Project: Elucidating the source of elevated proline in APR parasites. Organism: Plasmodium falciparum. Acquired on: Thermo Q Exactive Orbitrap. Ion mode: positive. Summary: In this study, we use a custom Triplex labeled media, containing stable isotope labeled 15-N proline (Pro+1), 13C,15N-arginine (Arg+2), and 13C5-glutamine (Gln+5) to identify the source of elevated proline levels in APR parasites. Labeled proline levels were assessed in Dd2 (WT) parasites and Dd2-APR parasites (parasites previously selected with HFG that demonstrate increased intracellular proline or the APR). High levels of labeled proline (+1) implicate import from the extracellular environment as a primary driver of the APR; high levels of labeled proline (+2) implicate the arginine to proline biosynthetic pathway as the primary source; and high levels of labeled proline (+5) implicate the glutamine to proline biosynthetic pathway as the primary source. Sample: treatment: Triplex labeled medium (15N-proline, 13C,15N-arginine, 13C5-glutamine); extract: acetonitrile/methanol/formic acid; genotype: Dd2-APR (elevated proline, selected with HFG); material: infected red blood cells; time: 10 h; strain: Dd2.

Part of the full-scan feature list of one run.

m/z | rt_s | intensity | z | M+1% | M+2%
575.504 | 90 | 2.9e6 | 1 | 42 | -
619.531 | 90 | 2.8e6 | 1 | 48 | -
645.545 | 90 | 2.4e6 | 1 | 56 | -
641.514 | 90 | 2.1e6 | 1 | 46 | -
638.573 | 90 | 2.5e7 | 1 | 44 | -
636.557 | 90 | 2.2e7 | 1 | 40 | -
313.274 | 90 | 1.5e7 | 1 | 21 | 2
634.542 | 90 | 1.5e7 | 1 | 39 | -
612.558 | 90 | 1.4e7 | 1 | 42 | 9
660.557 | 90 | 1.3e7 | 1 | 43 | -
610.542 | 90 | 1.1e7 | 1 | 43 | -
337.274 | 90 | 8.1e6 | 1 | 26 | 3
577.520 | 90 | 6.9e6 | 1 | 40 | 9
658.542 | 90 | 5.8e6 | 1 | 45 | -
617.514 | 90 | 5.4e6 | 1 | 37 | -
632.526 | 90 | 4.1e6 | 1 | 46 | -
684.557 | 90 | 2.0e6 | 1 | 50 | -
615.499 | 90 | 1.9e6 | 1 | 43 | -
335.259 | 90 | 1.6e6 | - | - | -
621.547 | 90 | 1.5e6 | - | - | -
263.237 | 90 | 1.4e6 | 1 | 19 | -
72.701 | 90 | 1.4e6 | - | - | -
608.526 | 91 | 4.1e6 | 1 | 42 | -
70.810 | 91 | 6.3e6 | - | - | -
70.922 | 91 | 2.3e6 | - | - | -
70.809 | 92 | 2.1e6 | - | - | -
371.102 | 92 | 2.3e6 | - | - | -
637.307 | 92 | 1.7e8 | 1 | 36 | 8
654.333 | 92 | 8.7e7 | 1 | 37 | 9
72.702 | 92 | 3.9e6 | - | - | -
70.922 | 92 | 2.6e6 | - | - | -
581.244 | 92 | 1.6e6 | 1 | 32 | -
72.814 | 92 | 1.4e6 | - | - | -
124.087 | 94 | 8.2e6 | - | - | -
163.076 | 97 | 2.4e6 | 1 | 10 | -
149.024 | 97 | 2.1e6 | 1 | 11 | -
387.194 | 97 | 1.7e6 | - | - | -
447.384 | 98 | 1.5e7 | 1 | 32 | 5
463.379 | 98 | 3.6e6 | - | - | -
531.409 | 98 | 2.0e6 | 1 | 35 | -
610.542 | 99 | 7.6e6 | 1 | 41 | -
640.589 | 99 | 4.3e6 | 1 | 45 | 11
339.290 | 99 | 2.1e7 | 1 | 23 | 3
313.274 | 99 | 1.4e7 | 1 | 20 | 3
638.573 | 99 | 1.1e7 | 1 | 44 | -
612.558 | 99 | 1.1e7 | 1 | 43 | 10
383.332 | 99 | 9.1e6 | 1 | 30 | -
385.348 | 99 | 6.3e6 | 1 | 30 | 7
577.521 | 99 | 6.2e6 | 1 | 43 | 9
341.306 | 99 | 6.0e6 | 1 | 22 | 3
367.337 | 99 | 3.9e6 | 1 | 30 | 10
603.536 | 99 | 3.7e6 | 1 | 39 | -
429.374 | 99 | 2.9e6 | 1 | 33 | 7
605.552 | 99 | 2.5e6 | 1 | 44 | 12
575.505 | 99 | 2.0e6 | 1 | 37 | -
595.532 | 99 | 1.4e6 | 1 | 41 | -
369.353 | 100 | 9.2e7 | 1 | 30 | 4
223.989 | 100 | 2.1e6 | - | - | -
659.289 | 100 | 1.6e6 | - | - | -
462.203 | 100 | 1.4e6 | 1 | 31 | -
632.626 | 103 | 1.8e6 | - | - | -
648.630 | 103 | 1.5e7 | 1 | 47 | 13
630.620 | 103 | 1.6e7 | 1 | 48 | -
670.612 | 103 | 2.3e6 | 1 | 46 | -
628.604 | 104 | 1.3e7 | 1 | 46 | -
646.615 | 104 | 1.2e7 | 1 | 47 | -
602.589 | 104 | 3.1e6 | 1 | 48 | 16
668.597 | 104 | 2.0e6 | 1 | 51 | -
124.087 | 104 | 8.6e6 | - | - | -
620.599 | 104 | 2.7e6 | 1 | 46 | -
432.193 | 104 | 1.6e6 | 1 | 32 | -
508.209 | 104 | 1.6e6 | 1 | 35 | -
119.086 | 105 | 5.4e6 | - | - | -
401.342 | 105 | 2.4e7 | 1 | 28 | 4
641.262 | 105 | 5.9e6 | 1 | 37 | 10
611.251 | 105 | 4.7e6 | 1 | 36 | -
546.526 | 105 | 2.3e6 | 1 | 37 | -
564.536 | 105 | 1.7e6 | 1 | 41 | -
264.269 | 105 | 1.6e6 | - | - | -
566.552 | 105 | 1.6e6 | 1 | 40 | -
633.233 | 105 | 1.4e6 | 1 | 33 | 8
269.129 | 106 | 3.3e6 | 1 | 17 | -
120.089 | 106 | 2.3e6 | - | - | -
520.510 | 106 | 1.7e7 | 1 | 39 | 7
538.521 | 106 | 1.1e7 | 1 | 37 | -
560.503 | 106 | 3.5e6 | 1 | 36 | -
536.505 | 106 | 3.1e6 | 1 | 35 | -
518.494 | 106 | 4.8e6 | 1 | 41 | -
399.251 | 106 | 2.2e6 | 1 | 18 | -
506.494 | 106 | 2.0e6 | 1 | 39 | -
107.086 | 107 | 2.5e6 | 1 | 8 | -
366.374 | 107 | 2.4e6 | 1 | 27 | -
119.086 | 107 | 4.7e7 | 1 | 10 | -
432.239 | 107 | 3.9e7 | 1 | 27 | 4
281.139 | 107 | 1.2e7 | 1 | 17 | -
135.081 | 107 | 9.2e6 | 1 | 10 | -
295.118 | 107 | 2.9e6 | 1 | 18 | -
133.065 | 107 | 2.0e6 | 1 | 14 | -
415.212 | 107 | 2.3e8 | 1 | 27 | 4
397.202 | 107 | 3.3e6 | 1 | 27 | -
492.479 | 107 | 2.1e6 | - | - | -
437.194 | 107 | 1.5e7 | 1 | 28 | 5
340.358 | 107 | 1.4e6 | - | - | -
321.316 | 108 | 2.7e6 | 1 | 24 | -
724.529 | 108 | 1.7e6 | 1 | 48 | 10
338.342 | 109 | 1.6e8 | 1 | 24 | 3
387.194 | 109 | 4.4e7 | 1 | 22 | 3
409.176 | 109 | 7.9e6 | 1 | 19 | 4
675.678 | 109 | 4.7e6 | 1 | 51 | 11
331.131 | 109 | 2.4e6 | 1 | 20 | -
120.089 | 109 | 2.7e6 | - | - | -
478.198 | 109 | 1.5e6 | 1 | 37 | -
336.327 | 109 | 4.7e6 | 1 | 29 | 18
310.311 | 110 | 3.1e6 | 1 | 20 | -
192.139 | 111 | 1.7e6 | 1 | 14 | -
282.280 | 111 | 1.6e6 | 1 | 25 | -
354.338 | 112 | 3.0e6 | 1 | 24 | -
565.568 | 112 | 7.9e6 | 1 | 42 | 9
323.097 | 112 | 2.3e7 | 1 | 17 | 5
158.154 | 112 | 1.4e7 | 1 | 10 | -
352.322 | 112 | 3.9e6 | 1 | 27 | -
537.537 | 112 | 1.0e7 | 1 | 37 | 7
509.505 | 113 | 1.5e6 | 1 | 37 | -
355.064 | 113 | 1.9e7 | 1 | 19 | 5
315.135 | 113 | 4.2e6 | 1 | 17 | -
297.134 | 113 | 3.0e6 | 1 | 17 | -
279.094 | 113 | 2.8e6 | 1 | 23 | -
283.118 | 113 | 1.7e6 | - | - | -
328.322 | 113 | 1.7e7 | 1 | 22 | 3
326.306 | 113 | 1.1e7 | 1 | 22 | -
300.290 | 113 | 8.2e6 | 1 | 22 | -
255.113 | 113 | 5.3e6 | - | - | -
256.228 | 113 | 4.4e6 | 1 | 17 | -
244.191 | 113 | 3.8e6 | 1 | 17 | -
401.342 | 113 | 2.6e6 | 1 | 34 | -
324.290 | 113 | 1.9e6 | 1 | 19 | -
348.290 | 113 | 1.8e6 | 1 | 26 | -
254.212 | 113 | 1.5e6 | - | - | -
228.196 | 114 | 5.6e7 | 1 | 14 | 1
193.159 | 114 | 8.8e6 | 1 | 15 | -
211.170 | 114 | 8.3e6 | 1 | 16 | -
226.181 | 114 | 1.4e7 | 1 | 13 | -
214.181 | 114 | 8.7e6 | 1 | 13 | -
301.119 | 114 | 6.6e6 | 1 | 17 | -
175.149 | 114 | 5.0e6 | 1 | 17 | -
385.347 | 114 | 2.7e6 | 1 | 31 | -
109.101 | 114 | 1.8e6 | 1 | 14 | -
603.536 | 114 | 9.9e6 | - | - | -
601.521 | 114 | 7.2e6 | 1 | 43 | -
242.212 | 114 | 4.6e6 | 1 | 14 | -
599.505 | 114 | 3.9e6 | 1 | 41 | -
625.521 | 114 | 2.1e6 | 1 | 46 | -
197.154 | 114 | 1.7e6 | 1 | 15 | -
313.274 | 114 | 1.7e6 | 1 | 17 | -
179.144 | 114 | 1.7e6 | 1 | 16 | -
369.353 | 114 | 3.0e6 | 1 | 32 | -
339.290 | 114 | 1.4e6 | - | - | -
214.090 | 115 | 3.4e7 | 1 | 11 | 4
158.027 | 115 | 9.0e6 | 1 | 6 | 4
118.065 | 115 | 3.5e6 | 1 | 10 | -
577.521 | 116 | 5.0e6 | 1 | 42 | -
604.540 | 116 | 4.4e6 | - | - | -
605.552 | 116 | 2.8e6 | 1 | 43 | -
575.505 | 116 | 2.7e6 | 1 | 39 | -
216.196 | 116 | 1.4e6 | - | - | -
141.001 | 116 | 3.3e6 | 1 | 7 | 6
100.076 | 119 | 1.1e7 | - | - | -
100.076 | 121 | 1.1e7 | - | - | -
100.076 | 124 | 1.1e7 | - | - | -
100.076 | 130 | 1.1e7 | - | - | -
666.134 | 131 | 3.1e6 | - | - | -
124.087 | 132 | 1.2e7 | - | - | -
100.076 | 132 | 1.1e7 | - | - | -
211.170 | 135 | 3.4e6 | 1 | 14 | -
175.149 | 135 | 1.8e6 | 1 | 14 | -
326.306 | 135 | 1.4e6 | 1 | 19 | -
228.196 | 136 | 2.2e7 | 1 | 14 | 1
193.159 | 136 | 3.4e6 | 1 | 15 | -
328.322 | 136 | 2.2e6 | 1 | 23 | -
214.181 | 136 | 4.8e6 | 1 | 14 | -
300.290 | 136 | 1.8e6 | 1 | 18 | -
226.181 | 136 | 3.8e6 | 1 | 15 | -
100.076 | 147 | 1.1e7 | - | - | -
124.087 | 151 | 1.0e7 | - | - | -
100.076 | 155 | 1.1e7 | - | - | -
74.352 | 158 | 1.5e6 | - | - | -
74.352 | 159 | 1.7e6 | - | - | -
654.154 | 160 | 5.9e6 | 1 | 38 | -
667.185 | 160 | 2.8e6 | - | - | -
74.352 | 160 | 1.8e6 | - | - | -
616.178 | 162 | 1.9e8 | 1 | 40 | 9
669.181 | 162 | 4.1e7 | 1 | 39 | 35
652.155 | 162 | 2.0e7 | 1 | 36 | -
614.183 | 162 | 1.2e7 | 1 | 38 | -
657.205 | 162 | 3.2e6 | 1 | 40 | -
619.186 | 162 | 2.4e6 | 1 | 13 | -
651.146 | 163 | 5.5e6 | - | - | -
665.171 | 166 | 1.7e6 | - | - | -
684.145 | 167 | 2.0e6 | 1 | 45 | -
700.139 | 167 | 1.9e6 | - | - | -
74.352 | 167 | 1.7e6 | - | - | -
462.351 | 167 | 2.4e6 | - | - | -
669.153 | 172 | 1.6e6 | - | - | -
668.149 | 175 | 5.6e6 | - | - | -
632.172 | 176 | 9.5e6 | 1 | 40 | 9
685.176 | 177 | 2.0e6 | - | - | -
670.146 | 177 | 1.7e6 | 1 | 29 | -
666.133 | 177 | 3.5e6 | - | - | -
631.164 | 177 | 3.2e6 | - | - | -
667.141 | 180 | 7.0e6 | - | - | -
669.138 | 180 | 1.9e6 | - | - | -
120.045 | 182 | 1.5e6 | 1 | 9 | -
192.052 | 183 | 2.2e6 | - | - | -
100.076 | 183 | 1.0e7 | - | - | -
462.351 | 184 | 1.4e6 | - | - | -
347.125 | 193 | 1.4e6 | - | - | -
100.076 | 199 | 1.0e7 | - | - | -
355.064 | 205 | 3.1e6 | - | - | -
678.178 | 208 | 2.4e6 | - | - | -
124.040 | 212 | 3.1e6 | - | - | -
124.087 | 215 | 8.6e6 | - | - | -
124.040 | 215 | 4.3e6 | - | - | -
123.056 | 219 | 6.9e6 | 1 | 7 | -
664.199 | 221 | 4.4e6 | - | - | -
100.076 | 222 | 1.1e7 | - | - | -
665.202 | 222 | 1.9e6 | 1 | 23 | -
462.351 | 225 | 2.2e6 | 1 | 33 | 28
100.076 | 226 | 1.1e7 | - | - | -
619.160 | 226 | 1.9e6 | - | - | -
654.134 | 227 | 2.9e6 | 1 | 39 | 34
618.157 | 227 | 4.6e6 | - | - | -
194.068 | 231 | 1.8e6 | - | - | -
100.076 | 232 | 1.0e7 | - | - | -
124.087 | 233 | 8.3e6 | - | - | -
651.147 | 233 | 2.5e6 | 1 | 48 | 26
462.351 | 233 | 1.4e6 | 1 | 29 | 27
100.076 | 240 | 1.0e7 | - | - | -
650.184 | 241 | 2.6e6 | - | - | -
118.066 | 241 | 1.5e6 | - | - | -
118.065 | 242 | 1.8e6 | - | - | -
462.351 | 243 | 1.9e6 | 1 | 31 | 26
100.076 | 243 | 1.1e7 | - | - | -
462.351 | 244 | 1.7e6 | 1 | 33 | -
130.159 | 247 | 2.1e6 | - | - | -
462.351 | 247 | 1.6e6 | 1 | 33 | 29
100.076 | 248 | 1.1e7 | - | - | -
100.076 | 249 | 1.0e7 | - | - | -
130.159 | 250 | 2.7e6 | - | - | -
124.087 | 253 | 6.8e6 | - | - | -
153.041 | 255 | 2.7e6 | - | - | -
462.351 | 255 | 3.5e6 | 1 | 31 | 29
110.020 | 256 | 1.6e6 | - | - | -
100.076 | 256 | 1.0e7 | - | - | -
140.107 | 260 | 1.8e6 | 1 | 11 | -
130.159 | 260 | 5.5e6 | - | - | -
139.051 | 262 | 1.8e6 | 1 | 7 | -
651.147 | 267 | 1.9e6 | 1 | 50 | 32
100.076 | 267 | 1.0e7 | - | - | -
110.020 | 270 | 2.0e6 | - | - | -
616.178 | 270 | 6.6e6 | 1 | 40 | 9
100.076 | 271 | 1.1e7 | - | - | -
118.066 | 271 | 3.2e6 | - | - | -
100.076 | 271 | 1.1e7 | - | - | -
110.020 | 274 | 1.6e6 | - | - | -
186.222 | 274 | 3.8e6 | 1 | 12 | -
168.066 | 276 | 2.8e6 | 1 | 9 | -
150.055 | 276 | 4.5e6 | - | - | -
100.076 | 276 | 1.1e7 | - | - | -
130.159 | 278 | 1.2e7 | 1 | 0 | -
164.057 | 279 | 1.4e6 | - | - | -
118.066 | 280 | 2.5e6 | - | - | -
144.983 | 284 | 5.0e6 | 1 | 5 | 43
137.046 | 285 | 2.7e7 | 1 | 6 | -
339.290 | 286 | 5.5e6 | 1 | 22 | -
313.274 | 286 | 1.4e6 | 1 | 22 | -
623.505 | 286 | 2.4e6 | 1 | 48 | -
653.552 | 286 | 2.1e6 | 1 | 49 | 19
337.274 | 286 | 1.9e6 | 1 | 24 | -
775.550 | 286 | 1.5e6 | 1 | 47 | 29
603.536 | 286 | 8.0e7 | 1 | 41 | -
577.520 | 286 | 7.7e7 | 1 | 41 | 9
601.520 | 286 | 4.6e7 | 1 | 43 | -
575.505 | 286 | 3.5e7 | 1 | 40 | -
605.551 | 286 | 2.9e7 | 1 | 40 | 9
599.505 | 286 | 2.1e7 | 1 | 44 | -
573.489 | 286 | 1.2e7 | 1 | 38 | -
625.520 | 286 | 9.7e6 | 1 | 43 | -
627.536 | 286 | 6.4e6 | 1 | 42 | -
591.536 | 286 | 5.3e6 | 1 | 44 | 10
589.520 | 286 | 4.9e6 | 1 | 46 | -
597.489 | 286 | 4.3e6 | 1 | 39 | -
549.489 | 286 | 4.0e6 | 1 | 36 | 9
563.505 | 286 | 3.4e6 | 1 | 37 | 8
749.534 | 286 | 2.4e6 | 1 | 43 | -
651.536 | 286 | 2.3e6 | 1 | 52 | -
766.560 | 286 | 2.1e6 | 1 | 35 | 11
629.551 | 286 | 1.8e6 | 1 | 35 | 10
587.505 | 286 | 1.5e6 | 1 | 53 | -
629.493 | 286 | 1.4e6 | 1 | 39 | 34
747.518 | 287 | 1.6e6 | 1 | 41 | -
137.046 | 288 | 1.5e7 | - | - | -
118.066 | 289 | 3.0e6 | - | - | -
669.181 | 290 | 8.4e6 | 1 | 43 | -
110.020 | 290 | 3.7e6 | - | - | -
671.178 | 290 | 3.0e6 | - | - | -
632.172 | 290 | 1.6e6 | - | - | -
124.087 | 291 | 2.6e6 | - | - | -
652.155 | 291 | 3.8e6 | 1 | 40 | -
614.182 | 291 | 3.0e6 | 1 | 38 | -
616.178 | 292 | 4.6e7 | 1 | 40 | 9
100.076 | 292 | 1.2e7 | - | - | -
98.512 | 292 | 2.1e6 | - | - | -
124.087 | 293 | 2.6e6 | - | - | -
118.065 | 295 | 4.1e6 | 1 | 10 | -
100.076 | 297 | 1.2e7 | - | - | -
215.093 | 298 | 5.1e6 | - | - | -
141.001 | 298 | 4.8e6 | 1 | 8 | 5
216.086 | 298 | 2.1e6 | 1 | 13 | -
158.027 | 298 | 1.3e7 | - | - | -
214.090 | 300 | 4.8e7 | - | - | -
124.087 | 302 | 2.3e6 | - | - | -
146.981 | 303 | 1.7e6 | 1 | 5 | -
141.959 | 303 | 2.4e6 | - | - | -
100.076 | 305 | 1.3e7 | - | - | -
124.087 | 308 | 2.2e6 | - | - | -
674.137 | 308 | 2.7e6 | 1 | 42 | 33
100.076 | 310 | 1.3e7 | - | - | -
110.020 | 310 | 6.0e6 | - | - | -
141.959 | 310 | 3.0e6 | - | - | -
110.020 | 314 | 1.0e7 | - | - | -
182.986 | 314 | 8.7e6 | 1 | 5 | 12
98.512 | 314 | 6.6e6 | - | - | -
172.957 | 314 | 4.2e6 | 1 | 4 | 36
154.991 | 314 | 2.9e6 | - | - | -
113.964 | 314 | 2.7e6 | - | - | -
138.996 | 314 | 2.1e6 | - | - | -
159.970 | 314 | 1.6e6 | 1 | 4 | 9
139.988 | 314 | 1.5e6 | - | - | -
152.057 | 320 | 4.4e6 | 1 | 6 | -
174.039 | 320 | 1.9e6 | - | - | -
752.560 | 321 | 7.3e6 | 1 | 47 | 12
146.981 | 321 | 1.7e6 | - | - | -
750.544 | 321 | 4.2e6 | 1 | 46 | -
110.020 | 321 | 7.3e6 | - | - | -
98.512 | 321 | 4.9e6 | - | - | -
724.529 | 322 | 5.1e6 | 1 | 47 | 13
768.555 | 324 | 5.9e6 | 1 | 45 | -
764.524 | 324 | 2.9e6 | 1 | 51 | -
766.539 | 324 | 6.8e6 | 1 | 49 | -
740.524 | 326 | 9.4e6 | 1 | 44 | -
384.116 | 326 | 1.8e6 | 1 | 16 | -
326.379 | 326 | 4.3e6 | 1 | 22 | 3
738.508 | 326 | 4.0e6 | 1 | 46 | -
110.020 | 326 | 5.0e6 | - | - | -
98.512 | 326 | 3.2e6 | - | - | -
100.076 | 327 | 1.0e7 | - | - | -
744.555 | 327 | 1.9e7 | 1 | 44 | -
742.539 | 328 | 1.3e7 | 1 | 43 | -
746.570 | 328 | 8.7e6 | 1 | 40 | 10
732.555 | 328 | 1.9e6 | 1 | 43 | 12
360.363 | 329 | 8.4e6 | 1 | 28 | 4
730.539 | 329 | 1.5e6 | - | - | -
718.539 | 330 | 3.1e7 | 1 | 42 | 10
577.521 | 330 | 1.9e6 | 1 | 41 | 11
716.524 | 330 | 1.9e7 | 1 | 41 | -
714.508 | 330 | 9.9e6 | 1 | 43 | -
704.524 | 330 | 2.5e6 | 1 | 43 | -
110.020 | 331 | 2.6e6 | - | - | -
118.066 | 331 | 2.3e6 | - | - | -
332.332 | 331 | 6.0e7 | 1 | 25 | 3
690.508 | 332 | 4.6e6 | 1 | 45 | 12
110.020 | 333 | 2.0e6 | - | - | -
141.959 | 333 | 1.7e6 | 1 | 5 | -
339.290 | 334 | 2.1e6 | 1 | 27 | 4
304.300 | 334 | 3.4e7 | 1 | 22 | 3
110.020 | 335 | 2.9e6 | - | - | -
732.555 | 337 | 3.7e6 | 1 | 41 | 9
300.290 | 338 | 4.6e6 | - | - | -
110.020 | 339 | 4.1e6 | - | - | -
98.512 | 339 | 2.3e6 | - | - | -
124.087 | 340 | 1.6e6 | 1 | 8 | -
416.374 | 340 | 2.0e6 | 1 | 28 | 5
615.183 | 340 | 1.9e6 | - | - | -
614.183 | 340 | 1.8e6 | - | - | -
616.178 | 341 | 2.9e7 | 1 | 40 | 9
228.269 | 341 | 3.8e6 | 1 | 17 | 2
154.991 | 341 | 2.5e6 | - | - | -
138.996 | 341 | 2.2e6 | - | - | -
113.964 | 341 | 2.0e6 | - | - | -
172.957 | 341 | 1.9e6 | - | - | -
118.066 | 342 | 2.3e6 | - | - | -
110.020 | 343 | 5.3e6 | - | - | -
98.512 | 343 | 3.6e6 | - | - | -
242.285 | 344 | 7.4e6 | 1 | 16 | 2
302.306 | 344 | 3.0e6 | 1 | 21 | -
200.238 | 344 | 1.7e6 | 1 | 16 | -
110.020 | 345 | 8.1e6 | - | - | -
98.512 | 345 | 5.2e6 | - | - | -
100.076 | 345 | 1.3e7 | - | - | -
244.264 | 345 | 2.3e6 | 1 | 15 | -
